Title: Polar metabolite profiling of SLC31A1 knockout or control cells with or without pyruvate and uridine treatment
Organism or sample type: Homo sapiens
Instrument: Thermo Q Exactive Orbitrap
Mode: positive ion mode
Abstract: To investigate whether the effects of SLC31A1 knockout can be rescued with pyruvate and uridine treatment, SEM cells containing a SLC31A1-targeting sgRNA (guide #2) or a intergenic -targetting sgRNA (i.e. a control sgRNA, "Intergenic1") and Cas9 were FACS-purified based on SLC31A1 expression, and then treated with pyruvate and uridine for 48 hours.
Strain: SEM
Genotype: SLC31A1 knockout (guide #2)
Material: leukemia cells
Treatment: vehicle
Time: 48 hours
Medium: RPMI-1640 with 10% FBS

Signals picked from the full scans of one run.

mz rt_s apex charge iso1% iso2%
568.781 1093 7.6e5 - - -
648.817 1093 4.9e5 - - -
290.884 1094 8.3e6 1 3 8
356.855 1094 4.2e6 1 4 6
396.846 1094 2.8e6 - - -
334.873 1094 1.6e6 1 4 6
480.855 1094 7.4e5 - - -
440.837 1094 7.0e5 - - -
268.902 1094 6.8e5 - - -
564.836 1094 4.7e5 - - -
524.820 1094 4.6e5 - - -
250.891 1096 1.1e7 1 3 7
224.912 1096 8.8e5 - - -
312.891 1096 8.0e5 - - -
542.857 1096 6.7e5 1 7 9
502.838 1096 5.7e5 - - -
396.872 1096 4.7e5 - - -
184.920 1097 5.4e6 1 1 8
228.909 1097 5.0e5 - - -
144.927 1099 4.1e7 1 1 6
372.828 1099 1.6e6 1 5 14
74.096 1099 1.3e6 1 6 -
412.821 1099 1.0e6 - - -
478.793 1100 6.7e5 1 7 14
306.857 1102 3.0e6 1 3 15
160.901 1103 1.6e7 1 1 15
266.865 1103 4.7e6 1 3 14
78.955 1103 3.1e6 - - -
200.894 1103 2.2e6 1 2 14
322.831 1103 1.0e6 - - -
350.846 1103 6.5e5 - - -
388.802 1103 6.0e5 - - -
282.839 1105 1.5e6 - - -
94.929 1105 1.4e6 - - -
428.794 1105 4.3e5 - - -
176.875 1108 2.4e6 - - -
178.873 1109 4.7e5 - - -
74.096 1118 1.2e6 - - -
160.901 1159 6.5e5 - - -
160.901 1168 6.6e5 - - -
160.901 1173 5.9e5 - - -
171.149 1177 6.5e5 - - -
